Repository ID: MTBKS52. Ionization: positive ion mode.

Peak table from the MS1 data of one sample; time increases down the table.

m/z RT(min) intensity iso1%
107.077 4.24 4.1e0 -
111.518 4.24 4.1e0 -
237.194 4.26 3.3e1 -
100.511 4.26 1.2e1 -
102.015 4.27 6.7e0 -
143.040 4.27 3.0e0 -
139.030 4.28 7.1e0 -
111.022 4.30 2.7e1 -
115.966 4.31 1.2e1 -
578.169 4.31 3.0e0 -
156.959 4.31 3.0e0 -
611.160 4.32 1.4e1 43
156.984 4.32 8.2e0 -
143.048 4.33 4.1e0 -
142.968 4.34 9.1e0 -
186.965 4.35 2.5e1 -
111.023 4.35 3.1e1 -
102.094 4.35 2.3e1 -
145.933 4.35 8.8e0 -
130.967 4.36 3.7e1 -
147.048 4.38 1.2e1 -
565.154 4.39 4.3e1 -
105.039 4.39 2.1e1 -
406.051 4.39 1.3e1 -
596.176 4.40 3.8e1 -
664.081 4.41 2.5e1 -
421.075 4.41 1.9e1 -
483.238 4.42 3.1e1 -
186.957 4.42 2.0e1 -
373.253 4.42 6.1e0 -
825.173 4.42 6.1e0 -
562.036 4.43 5.1e0 -
836.193 4.43 3.0e0 -
112.965 4.44 7.1e0 -
128.951 4.45 2.5e1 -
182.988 4.45 1.4e1 -
149.957 4.46 5.1e0 -
115.967 4.49 8.7e0 -
117.939 4.49 6.1e0 -
145.931 4.49 5.3e0 -
177.053 4.49 5.1e0 -
100.014 4.50 4.1e0 -
656.275 4.50 3.0e0 -
158.006 4.52 1.6e1 -
654.146 4.52 1.5e1 -
169.976 4.52 1.0e1 -
114.970 4.52 6.1e0 -
112.019 4.52 1.1e1 -
110.017 4.52 1.1e1 -
126.962 4.52 6.1e0 -
280.170 4.55 7.1e0 -
124.962 4.55 4.1e0 -
115.964 4.56 1.0e1 -
611.173 4.57 1.2e1 -
112.969 4.57 5.1e0 -
111.973 4.57 9.4e0 -
258.883 4.60 4.1e0 -
107.073 4.62 1.1e1 -
241.896 4.62 5.1e0 -
128.955 4.63 4.3e1 -
437.994 4.63 1.4e1 -
611.159 4.63 1.1e1 -
559.162 4.63 1.0e1 -
139.024 4.63 8.0e0 -
155.974 4.63 5.6e0 -
758.210 4.65 2.4e1 -
369.123 4.65 1.2e1 -
142.966 4.65 5.6e0 -
165.061 4.68 2.8e1 -
155.000 4.68 2.6e1 -
303.052 4.68 8.1e0 -
130.971 4.70 3.6e1 -
577.159 4.70 2.4e1 -
287.061 4.72 2.3e1 -
544.059 4.73 2.3e1 -
169.983 4.73 9.1e0 -
100.510 4.73 8.1e0 -
101.014 4.73 3.0e0 -
655.184 4.74 2.9e1 39
182.983 4.74 1.5e1 -
101.510 4.75 3.0e0 -
102.095 4.77 2.6e1 -
552.210 4.77 9.1e0 -
521.087 4.78 4.1e0 -
111.020 4.79 3.5e1 -
597.165 4.79 3.0e0 -
158.000 4.79 1.4e1 -
110.019 4.79 1.2e1 -
100.510 4.79 8.9e0 -
201.014 4.81 2.2e1 -
115.968 4.81 9.1e0 -
145.931 4.81 7.1e0 -
165.059 4.84 1.2e1 -
854.138 4.85 3.9e1 -
816.219 4.85 1.0e1 -
812.683 4.85 1.4e1 -
111.519 4.87 7.8e0 -
415.084 4.87 6.1e0 -
827.135 4.88 1.5e1 -
775.491 4.89 8.1e0 -
130.969 4.90 3.1e1 -
347.080 4.90 3.7e1 -
509.123 4.90 2.5e1 -
185.988 4.90 1.4e1 -
709.097 4.90 1.0e1 -
184.980 4.93 7.3e0 -
595.159 4.95 2.7e1 -
169.982 4.95 1.3e1 -
137.988 4.95 6.1e0 -
581.151 4.96 2.5e1 -
111.523 4.96 6.3e0 -
113.017 4.96 4.4e0 -
126.965 4.96 4.1e0 -
127.965 4.96 4.1e0 -
112.018 4.98 1.5e1 -
158.006 4.98 1.4e1 -
577.155 4.99 3.2e1 -
154.999 4.99 2.6e1 -
991.256 4.99 5.1e0 -
700.181 5.00 2.0e1 -
110.020 5.01 1.2e1 -
179.007 5.01 4.1e0 -
114.075 5.01 3.0e0 -
671.194 5.01 2.9e1 -
146.967 5.02 3.0e0 -
701.156 5.04 1.1e1 -
702.177 5.04 9.1e0 -
171.998 5.05 8.1e0 -
112.518 5.05 4.1e0 -
130.971 5.07 3.7e1 -
153.016 5.07 3.0e0 -
158.004 5.08 1.6e1 -
128.957 5.10 3.4e1 -
177.048 5.10 6.1e0 -
447.168 5.10 3.0e0 -
391.277 5.10 3.0e0 -
163.060 5.11 5.1e0 -
142.967 5.12 9.1e0 -
111.986 5.13 2.0e1 -
112.962 5.14 4.9e0 -
115.969 5.16 1.0e1 -
799.187 5.17 3.1e1 -
112.019 5.17 2.0e1 -
171.996 5.18 7.1e0 -
111.521 5.19 5.9e0 -
107.072 5.19 5.1e0 -
325.135 5.19 4.1e0 -
434.117 5.20 2.2e1 -
520.192 5.20 1.4e1 -
143.965 5.20 1.1e1 -
114.969 5.20 9.1e0 -
236.180 5.20 5.1e0 -
110.020 5.21 1.4e1 -
100.510 5.22 1.2e1 -
251.002 5.22 4.1e0 -
105.037 5.23 1.3e1 -
139.021 5.23 4.1e0 -
337.282 5.23 3.0e0 -
201.009 5.24 1.8e1 -
201.015 5.25 2.0e1 -
182.989 5.26 1.5e1 -
829.178 5.27 4.4e1 -
186.963 5.27 2.3e1 -
156.008 5.27 7.1e0 -
125.987 5.27 4.1e0 -
492.608 5.28 9.1e0 -
115.966 5.29 1.2e1 -
149.027 5.29 6.1e0 -
830.173 5.29 2.1e1 -
525.123 5.30 2.9e1 -
633.080 5.30 2.5e1 -
631.092 5.30 8.1e0 -
126.963 5.32 7.1e0 -
816.215 5.33 1.2e1 -
159.975 5.33 6.1e0 -
112.021 5.34 1.5e1 -
111.521 5.35 7.1e0 -
100.508 5.36 1.2e1 -
130.009 5.36 7.1e0 -
185.124 5.38 9.1e0 -
116.977 5.39 3.0e0 -
113.019 5.39 3.0e0 -
201.009 5.40 1.5e1 -
127.980 5.44 4.1e0 -
113.019 5.44 3.0e0 -
102.094 5.45 2.4e1 -
114.975 5.45 7.1e0 -
103.092 5.45 4.1e0 -
659.199 5.46 2.5e1 -
110.018 5.46 1.2e1 -
171.997 5.46 8.1e0 -
117.960 5.46 4.1e0 -
186.960 5.47 3.4e1 -
241.884 5.47 7.1e0 -
143.032 5.48 4.1e0 -
112.518 5.49 4.1e0 -
182.195 5.49 4.1e0 -
101.066 5.49 3.0e0 -
111.990 5.50 1.3e1 -
833.235 5.50 1.2e1 -
